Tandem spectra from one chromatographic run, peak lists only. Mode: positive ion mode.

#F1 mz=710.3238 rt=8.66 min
data <- data.frame(mass = c(89.060, 91.058, 93.037, 95.016, 103.076, 104.079, 133.068, 133.086, 147.047, 147.101, 177.094, 268.978, 269.978, 285.009, 286.009, 287.007, 303.020, 304.020, 309.278, 310.281, 355.069, 356.070, 357.068, 373.080, 374.080, 710.325),
  rel_int = c(8, 46, 2, 2, 50, 2, 3, 5, 2, 13, 3, 10, 2, 49, 13, 5, 7, 2, 32, 7, 100, 38, 13, 15, 5, 2))

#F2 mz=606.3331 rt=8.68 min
data <- data.frame(mass = c(89.060, 91.058, 103.076, 104.079, 147.047, 147.101, 159.101, 163.060, 181.071, 207.086, 225.043, 226.043, 227.022, 237.079, 238.080, 249.079, 251.113, 255.090, 281.105),
  rel_int = c(2, 4, 100, 5, 3, 30, 3, 3, 7, 10, 17, 4, 3, 19, 4, 3, 3, 7, 6))

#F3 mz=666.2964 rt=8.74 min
data <- data.frame(mass = c(81.070, 83.086, 89.060, 91.058, 95.086, 103.076, 104.079, 107.052, 133.068, 133.086, 147.047, 147.101, 268.978, 269.978, 285.009, 286.010, 287.007, 303.020, 309.278, 310.281, 355.069, 356.070, 357.068, 373.080, 374.080),
  rel_int = c(2, 3, 7, 42, 2, 50, 2, 2, 5, 4, 2, 13, 8, 2, 45, 11, 4, 6, 100, 21, 88, 36, 13, 13, 5))

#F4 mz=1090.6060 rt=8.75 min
data <- data.frame(mass = c(87.045, 89.060, 95.017, 103.076, 104.079, 115.077, 117.092, 133.086, 147.047, 147.101, 163.061, 167.055, 181.071, 191.073, 207.087, 225.043, 237.079, 251.113, 299.061, 300.062, 385.117),
  rel_int = c(3, 4, 2, 100, 4, 2, 2, 2, 6, 21, 2, 4, 5, 2, 3, 4, 6, 2, 15, 4, 3))

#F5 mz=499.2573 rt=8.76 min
data <- data.frame(mass = c(87.045, 89.060, 91.058, 95.016, 103.076, 104.079, 147.047, 147.101, 195.051, 223.064, 225.043, 227.022, 237.079, 238.079, 239.076, 249.079, 255.089, 281.105, 299.061, 447.354),
  rel_int = c(3, 4, 5, 3, 100, 5, 4, 14, 3, 7, 12, 3, 45, 10, 3, 6, 6, 4, 8, 2))

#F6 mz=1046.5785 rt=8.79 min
data <- data.frame(mass = c(87.044, 89.060, 95.016, 103.076, 104.079, 115.076, 133.086, 147.047, 147.101, 148.105, 167.055, 181.071, 191.073, 207.087, 225.043, 237.079, 251.113, 255.089, 299.061, 300.062),
  rel_int = c(3, 4, 2, 100, 5, 2, 2, 5, 26, 2, 3, 5, 2, 4, 4, 6, 3, 2, 12, 3))

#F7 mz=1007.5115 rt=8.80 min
data <- data.frame(mass = c(87.045, 89.060, 91.059, 95.017, 103.076, 104.079, 117.092, 133.086, 147.047, 147.101, 148.107, 169.036, 191.076, 195.051, 225.046, 227.024, 299.065, 344.980, 447.352, 1007.506),
  rel_int = c(3, 8, 2, 5, 79, 5, 2, 3, 8, 17, 2, 2, 2, 2, 3, 2, 3, 2, 2, 100))

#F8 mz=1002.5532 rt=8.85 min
data <- data.frame(mass = c(87.045, 89.060, 95.016, 103.076, 104.079, 147.047, 147.101, 167.055, 181.071, 207.086, 225.043, 237.079, 251.113, 255.089, 299.061, 300.062),
  rel_int = c(2, 4, 3, 100, 5, 4, 22, 3, 5, 4, 4, 5, 2, 2, 11, 3))

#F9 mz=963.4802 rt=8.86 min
data <- data.frame(mass = c(87.045, 89.060, 91.058, 95.016, 103.076, 104.079, 117.091, 133.086, 147.047, 147.101, 195.051, 225.043, 285.008, 299.062, 344.977, 447.348, 963.480),
  rel_int = c(3, 7, 2, 6, 75, 4, 2, 3, 5, 16, 2, 4, 3, 3, 2, 2, 100))

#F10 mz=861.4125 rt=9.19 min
data <- data.frame(mass = c(87.045, 89.060, 91.058, 95.016, 103.076, 104.079, 117.091, 133.086, 145.068, 147.047, 147.101, 148.104, 167.056, 177.112, 191.073, 195.050, 225.042, 227.022, 285.008, 299.061, 301.058, 359.029, 447.348, 861.413),
  rel_int = c(2, 6, 2, 3, 47, 3, 1, 4, 1, 4, 11, 1, 1, 1, 2, 1, 2, 1, 1, 1, 1, 1, 1, 100))

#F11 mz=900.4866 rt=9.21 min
data <- data.frame(mass = c(87.045, 89.060, 91.058, 95.016, 103.076, 104.079, 115.076, 117.091, 133.086, 147.047, 147.101, 149.045, 159.101, 167.055, 191.073, 195.050, 225.043, 237.083, 299.061, 300.062, 369.122, 447.347),
  rel_int = c(5, 11, 4, 5, 100, 5, 3, 3, 6, 9, 22, 4, 2, 15, 3, 3, 6, 3, 18, 5, 3, 2))

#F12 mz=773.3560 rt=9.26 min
data <- data.frame(mass = c(87.045, 89.060, 91.058, 95.016, 103.076, 104.079, 117.091, 133.086, 145.068, 147.047, 147.101, 148.105, 149.044, 167.055, 189.093, 191.073, 195.050, 225.043, 227.022, 285.009, 299.061, 355.069, 491.280, 773.360),
  rel_int = c(2, 3, 1, 3, 34, 3, 1, 2, 1, 4, 7, 1, 1, 1, 1, 1, 1, 1, 1, 1, 1, 1, 1, 100))

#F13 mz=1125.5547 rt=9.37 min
data <- data.frame(mass = c(87.045, 89.060, 91.059, 95.017, 103.076, 104.080, 117.092, 133.088, 147.047, 147.101, 225.046, 255.232, 309.278, 1125.551),
  rel_int = c(3, 8, 3, 5, 100, 8, 2, 5, 6, 21, 3, 19, 16, 69))

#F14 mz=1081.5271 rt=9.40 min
data <- data.frame(mass = c(87.045, 89.060, 91.058, 95.016, 103.076, 104.079, 117.091, 133.086, 147.047, 147.101, 148.105, 167.055, 225.043, 237.079, 255.232, 299.061, 309.279, 447.347, 1081.524),
  rel_int = c(3, 11, 3, 7, 100, 7, 3, 4, 7, 21, 2, 2, 4, 2, 16, 2, 12, 3, 79))

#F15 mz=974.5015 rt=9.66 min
data <- data.frame(mass = c(87.045, 89.060, 91.058, 95.016, 103.076, 104.080, 115.077, 117.091, 133.086, 147.047, 147.101, 149.045, 159.101, 167.055, 191.073, 195.050, 221.084, 225.042, 237.079, 239.095, 240.095, 285.009, 299.061, 300.062, 311.103, 355.069, 447.347, 974.497),
  rel_int = c(5, 10, 6, 4, 100, 4, 4, 4, 4, 9, 25, 3, 3, 7, 4, 3, 4, 5, 4, 19, 3, 3, 12, 3, 2, 3, 3, 2))

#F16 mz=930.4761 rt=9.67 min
data <- data.frame(mass = c(87.045, 89.060, 91.058, 95.016, 103.076, 104.079, 115.076, 117.091, 133.086, 147.047, 147.101, 149.047, 159.101, 167.055, 181.071, 191.073, 195.050, 221.084, 225.042, 237.078, 239.095, 240.099, 285.009, 299.061, 300.061, 311.097, 447.346),
  rel_int = c(4, 8, 6, 5, 100, 4, 4, 4, 4, 10, 22, 2, 3, 8, 2, 4, 3, 3, 5, 4, 15, 3, 3, 10, 2, 2, 2))

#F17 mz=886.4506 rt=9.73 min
data <- data.frame(mass = c(87.044, 89.060, 91.058, 95.016, 103.076, 104.079, 115.075, 117.091, 133.086, 147.047, 147.101, 149.044, 159.101, 167.055, 181.071, 191.073, 195.050, 207.087, 221.084, 225.042, 237.079, 239.095, 240.095, 285.009, 299.061, 300.062, 311.097, 447.347),
  rel_int = c(3, 6, 5, 4, 100, 4, 4, 3, 3, 12, 20, 2, 3, 7, 2, 4, 3, 2, 3, 4, 5, 16, 3, 2, 11, 2, 3, 2))

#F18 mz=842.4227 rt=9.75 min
data <- data.frame(mass = c(87.044, 89.060, 91.058, 95.016, 103.076, 104.079, 115.075, 117.091, 133.086, 147.047, 147.101, 149.044, 159.101, 167.055, 181.071, 191.073, 195.050, 207.087, 221.084, 225.043, 237.079, 239.095, 240.095, 249.079, 251.113, 255.090, 285.009, 299.061, 300.062, 311.097, 447.346),
  rel_int = c(3, 4, 4, 3, 100, 5, 3, 2, 3, 10, 24, 2, 3, 6, 3, 4, 3, 3, 3, 5, 7, 14, 3, 2, 2, 2, 2, 11, 3, 4, 2))

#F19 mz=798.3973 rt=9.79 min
data <- data.frame(mass = c(87.044, 89.060, 91.058, 95.016, 103.076, 104.079, 115.075, 133.086, 147.047, 147.101, 159.101, 167.055, 181.071, 191.073, 195.050, 207.086, 225.043, 237.079, 239.095, 240.095, 251.112, 255.089, 299.061, 300.062, 311.097),
  rel_int = c(2, 4, 4, 3, 100, 6, 3, 2, 4, 25, 2, 6, 4, 2, 2, 5, 5, 8, 11, 2, 3, 3, 10, 3, 4))

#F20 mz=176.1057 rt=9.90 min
data <- data.frame(mass = c(81.045, 82.053, 83.061, 93.045, 94.053, 95.061, 96.069, 97.076, 107.061, 108.057, 108.068, 109.040, 109.077, 110.072, 120.056, 122.071, 134.071, 135.079, 136.074, 136.086, 137.082, 137.095, 148.087, 149.082, 150.102, 153.090, 160.086, 161.082, 176.106),
  rel_int = c(3, 32, 5, 9, 21, 22, 3, 4, 3, 3, 10, 3, 4, 5, 7, 7, 58, 100, 7, 13, 5, 3, 3, 5, 3, 7, 3, 8, 55))

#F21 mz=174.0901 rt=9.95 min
data <- data.frame(mass = c(81.045, 82.053, 83.061, 83.086, 92.037, 93.045, 94.053, 95.061, 96.069, 97.076, 106.053, 107.061, 108.056, 108.068, 111.044, 111.055, 114.091, 120.056, 122.072, 128.143, 129.147, 132.056, 133.063, 134.071, 135.079, 136.074, 146.071, 147.066, 147.079, 148.087, 149.082, 150.066, 153.089, 155.070, 161.082, 174.090),
  rel_int = c(4, 28, 8, 5, 47, 15, 16, 14, 3, 3, 5, 8, 4, 9, 3, 8, 3, 8, 3, 22, 3, 11, 43, 66, 100, 6, 3, 4, 7, 11, 3, 3, 5, 3, 6, 86))

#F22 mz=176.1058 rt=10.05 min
data <- data.frame(mass = c(81.045, 82.053, 83.061, 93.045, 94.053, 95.061, 96.069, 97.076, 107.061, 108.057, 108.068, 109.077, 110.072, 120.056, 122.071, 134.071, 135.079, 136.074, 136.086, 137.082, 137.095, 148.087, 149.082, 150.103, 153.089, 160.087, 161.082, 176.106),
  rel_int = c(2, 33, 5, 9, 17, 23, 3, 4, 3, 3, 9, 3, 4, 7, 5, 53, 100, 5, 13, 5, 2, 3, 5, 2, 8, 2, 9, 68))

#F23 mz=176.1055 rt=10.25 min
data <- data.frame(mass = c(81.045, 82.053, 83.061, 93.045, 94.053, 95.061, 96.069, 97.076, 107.061, 108.057, 108.069, 109.040, 109.077, 110.072, 120.056, 122.071, 134.071, 135.079, 136.074, 136.086, 137.082, 137.095, 148.087, 149.082, 150.102, 153.089, 160.087, 161.082, 176.106),
  rel_int = c(3, 32, 4, 9, 19, 22, 3, 4, 4, 3, 10, 2, 4, 5, 7, 6, 60, 100, 7, 14, 5, 3, 4, 5, 3, 7, 3, 9, 61))

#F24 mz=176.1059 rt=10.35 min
data <- data.frame(mass = c(81.045, 82.053, 83.061, 93.045, 94.053, 95.061, 96.069, 97.077, 107.061, 108.057, 108.069, 109.040, 109.077, 110.072, 120.056, 122.071, 134.071, 135.079, 136.074, 136.086, 137.082, 137.095, 148.087, 149.082, 150.102, 153.090, 160.087, 161.082, 176.106),
  rel_int = c(3, 34, 5, 9, 19, 24, 3, 4, 3, 3, 11, 2, 4, 5, 6, 6, 56, 100, 7, 13, 5, 3, 4, 5, 3, 7, 2, 9, 62))

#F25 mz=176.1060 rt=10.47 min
data <- data.frame(mass = c(81.045, 82.053, 83.061, 93.045, 94.053, 95.061, 96.069, 97.076, 107.061, 108.056, 108.068, 109.040, 109.076, 110.072, 120.056, 122.071, 134.071, 135.079, 136.074, 136.086, 137.082, 137.095, 148.087, 149.082, 150.102, 153.089, 160.087, 161.082, 176.106),
  rel_int = c(3, 32, 4, 8, 17, 22, 3, 4, 3, 4, 9, 2, 4, 6, 6, 7, 55, 100, 7, 14, 6, 4, 4, 5, 3, 7, 3, 8, 63))

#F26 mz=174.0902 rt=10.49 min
data <- data.frame(mass = c(81.045, 82.053, 83.061, 83.086, 91.030, 92.037, 93.045, 94.053, 95.061, 96.068, 106.053, 107.061, 108.056, 108.068, 111.056, 114.092, 120.056, 121.064, 122.071, 128.143, 129.147, 132.056, 133.063, 134.071, 135.079, 136.074, 146.071, 147.066, 147.079, 148.087, 149.082, 150.066, 153.089, 159.066, 161.082, 174.090),
  rel_int = c(3, 25, 7, 4, 3, 53, 14, 16, 13, 2, 7, 7, 3, 8, 6, 2, 7, 2, 3, 26, 3, 10, 42, 65, 100, 6, 3, 5, 8, 10, 3, 4, 6, 3, 5, 86))

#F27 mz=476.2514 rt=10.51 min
data <- data.frame(mass = c(85.077, 104.131, 111.045, 154.970, 154.984, 155.070, 156.075, 173.081, 178.085, 200.237, 201.240, 217.110, 259.009, 267.909, 389.185, 433.207, 434.218),
  rel_int = c(3, 2, 11, 2, 2, 82, 10, 22, 3, 100, 20, 15, 3, 2, 5, 62, 17))

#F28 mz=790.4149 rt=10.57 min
data <- data.frame(mass = c(87.045, 89.060, 91.058, 95.016, 103.076, 104.080, 115.077, 117.093, 133.088, 145.068, 147.047, 147.102, 149.047, 167.055, 169.036, 177.114, 189.097, 191.076, 195.050, 225.043, 226.046, 227.025, 237.083, 239.096, 285.014, 299.062, 300.068, 355.076, 359.028, 447.356),
  rel_int = c(4, 13, 7, 10, 100, 5, 3, 3, 8, 4, 13, 20, 3, 5, 2, 2, 3, 3, 5, 10, 2, 3, 3, 5, 3, 9, 2, 3, 5, 3))

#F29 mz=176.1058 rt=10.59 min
data <- data.frame(mass = c(81.045, 82.053, 83.061, 93.045, 94.053, 95.061, 96.069, 97.076, 107.061, 108.056, 108.069, 109.040, 109.077, 110.072, 120.056, 122.071, 134.071, 135.079, 136.074, 136.086, 137.082, 137.094, 148.087, 149.082, 150.102, 153.090, 160.087, 161.082, 176.106),
  rel_int = c(3, 34, 5, 8, 17, 23, 3, 4, 3, 4, 9, 2, 5, 5, 7, 7, 55, 100, 8, 14, 6, 3, 4, 5, 3, 7, 3, 8, 65))

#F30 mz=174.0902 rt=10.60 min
data <- data.frame(mass = c(81.045, 82.053, 83.061, 83.086, 91.030, 92.037, 93.045, 94.053, 95.061, 96.069, 106.053, 107.061, 108.056, 108.068, 111.056, 114.091, 120.056, 122.071, 128.143, 129.147, 132.056, 133.063, 134.071, 135.079, 136.074, 146.071, 147.066, 147.079, 148.087, 149.082, 150.066, 153.089, 158.071, 159.066, 161.082, 174.090),
  rel_int = c(3, 24, 8, 5, 4, 49, 16, 16, 13, 3, 7, 8, 4, 8, 7, 3, 8, 4, 30, 4, 10, 44, 64, 93, 7, 3, 6, 8, 11, 4, 4, 5, 3, 3, 5, 100))

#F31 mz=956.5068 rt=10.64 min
data <- data.frame(mass = c(85.077, 87.045, 89.060, 91.059, 95.016, 103.076, 104.079, 117.093, 133.086, 145.070, 147.049, 147.102, 225.043, 299.067, 447.353),
  rel_int = c(2, 3, 11, 4, 7, 100, 7, 3, 5, 2, 6, 20, 5, 4, 2))

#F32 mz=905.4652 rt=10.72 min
data <- data.frame(mass = c(87.045, 89.060, 91.059, 95.016, 103.076, 104.080, 133.086, 145.070, 147.047, 147.102, 225.043, 227.024, 299.067),
  rel_int = c(5, 11, 6, 8, 100, 6, 7, 3, 6, 18, 6, 2, 5))

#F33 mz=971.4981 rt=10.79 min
data <- data.frame(mass = c(87.045, 89.061, 90.978, 95.017, 103.076, 104.080, 133.087, 147.049, 147.103, 151.086, 158.966, 225.045, 226.952, 275.150, 319.176, 329.247, 367.200, 407.231, 465.226, 495.282, 949.492),
  rel_int = c(3, 9, 6, 5, 100, 2, 3, 3, 16, 2, 6, 3, 11, 2, 3, 3, 2, 2, 2, 3, 2))

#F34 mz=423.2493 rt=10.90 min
data <- data.frame(mass = c(89.061, 103.077, 116.973, 116.986, 131.001, 140.002, 143.001, 145.017, 155.038, 157.018, 158.997, 170.998, 173.010, 174.990, 175.004, 176.988, 177.008, 179.002, 181.054, 185.012, 187.029, 189.006, 191.004, 191.023, 195.069, 199.028, 203.024, 213.044, 341.204, 359.210, 360.218, 361.211, 377.227, 378.228, 379.220, 395.237),
  rel_int = c(10, 6, 30, 31, 17, 6, 10, 9, 7, 6, 18, 18, 51, 74, 10, 28, 45, 6, 10, 17, 17, 100, 24, 21, 10, 10, 26, 6, 23, 82, 17, 28, 62, 21, 17, 8))

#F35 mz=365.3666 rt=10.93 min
data <- data.frame(mass = c(116.973, 130.161, 189.009, 200.237, 201.244, 303.152, 304.820, 321.162, 331.825, 332.814, 333.821, 350.832, 360.819),
  rel_int = c(4, 4, 4, 100, 13, 4, 9, 5, 4, 22, 6, 4, 4))

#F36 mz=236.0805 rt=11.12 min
data <- data.frame(mass = c(83.050, 83.086, 84.961, 101.061, 102.971, 111.046, 113.965, 119.003, 124.048, 129.056, 155.070, 155.977, 156.074, 159.035, 159.069, 163.028, 169.933, 172.059, 172.979, 173.081, 181.040, 181.065, 183.912, 185.930, 192.093, 193.100, 201.926, 203.941, 213.923, 214.085, 214.927, 217.109, 219.933, 229.077, 231.933, 236.080),
  rel_int = c(4, 4, 10, 3, 3, 10, 7, 6, 8, 7, 81, 9, 12, 6, 8, 38, 25, 8, 9, 11, 8, 10, 19, 5, 3, 10, 21, 18, 100, 30, 8, 3, 11, 3, 15, 99))

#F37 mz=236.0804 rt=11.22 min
data <- data.frame(mass = c(84.961, 87.045, 101.061, 111.044, 113.965, 131.976, 155.070, 155.977, 156.075, 163.030, 169.933, 172.980, 173.083, 181.039, 183.912, 185.930, 190.991, 193.099, 201.922, 203.938, 208.885, 213.922, 214.085, 214.905, 214.926, 217.110, 218.112, 219.933, 226.897, 231.933, 236.080),
  rel_int = c(6, 2, 2, 9, 7, 3, 32, 6, 3, 19, 23, 7, 10, 4, 19, 4, 2, 5, 17, 20, 2, 100, 12, 2, 8, 5, 2, 10, 2, 17, 39))

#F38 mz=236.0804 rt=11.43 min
data <- data.frame(mass = c(83.050, 84.961, 111.044, 113.965, 155.070, 159.034, 159.069, 163.030, 169.933, 173.081, 174.086, 181.040, 183.912, 185.928, 193.098, 201.922, 203.938, 213.893, 213.922, 214.085, 214.927, 217.110, 219.933, 226.894, 231.933, 236.080),
  rel_int = c(2, 5, 6, 4, 18, 3, 3, 8, 26, 8, 3, 4, 18, 8, 2, 23, 21, 4, 100, 6, 7, 4, 10, 3, 17, 22))

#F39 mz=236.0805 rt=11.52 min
data <- data.frame(mass = c(84.961, 90.978, 111.044, 129.056, 155.070, 156.075, 163.028, 169.933, 173.081, 183.912, 185.930, 193.100, 201.922, 203.938, 213.893, 213.922, 214.086, 214.926, 217.110, 219.933, 231.933, 236.084),
  rel_int = c(4, 3, 7, 3, 19, 3, 8, 25, 7, 18, 5, 4, 20, 22, 3, 100, 7, 8, 3, 11, 16, 20))

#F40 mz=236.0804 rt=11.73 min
data <- data.frame(mass = c(111.046, 155.072, 163.028, 169.933, 173.081, 183.912, 185.927, 193.100, 201.922, 203.938, 213.894, 213.922, 214.088, 214.926, 219.933, 231.937, 236.080),
  rel_int = c(5, 15, 7, 26, 6, 17, 6, 3, 20, 18, 4, 100, 5, 7, 8, 15, 22))

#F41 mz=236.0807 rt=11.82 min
data <- data.frame(mass = c(84.960, 90.978, 111.045, 155.070, 156.075, 163.028, 169.933, 173.081, 174.087, 181.064, 183.912, 185.928, 193.100, 201.922, 203.938, 213.894, 213.922, 214.085, 214.926, 219.937, 231.933, 236.080),
  rel_int = c(2, 3, 5, 19, 4, 7, 23, 10, 3, 3, 19, 6, 4, 20, 18, 4, 100, 6, 7, 8, 17, 25))

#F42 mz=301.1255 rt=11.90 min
data <- data.frame(mass = c(75.020, 110.137, 155.071, 224.900, 251.888, 254.853, 256.889, 301.126),
  rel_int = c(4, 5, 4, 10, 24, 20, 6, 100))

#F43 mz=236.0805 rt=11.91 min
data <- data.frame(mass = c(111.046, 155.070, 159.069, 163.028, 169.933, 173.083, 181.039, 183.912, 185.930, 193.099, 201.922, 203.938, 213.922, 214.088, 214.927, 217.109, 219.933, 231.933, 236.080),
  rel_int = c(6, 23, 2, 10, 28, 6, 3, 18, 6, 4, 25, 20, 100, 5, 6, 4, 7, 17, 25))

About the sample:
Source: Homo sapiens
Instrument: Q Exactive
Study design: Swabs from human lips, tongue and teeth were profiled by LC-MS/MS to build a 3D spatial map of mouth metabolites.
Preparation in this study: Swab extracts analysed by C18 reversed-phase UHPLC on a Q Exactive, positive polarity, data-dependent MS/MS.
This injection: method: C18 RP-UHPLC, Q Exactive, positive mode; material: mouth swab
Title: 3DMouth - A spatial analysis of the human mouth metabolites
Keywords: Human, Swab, Mouth, Teeth
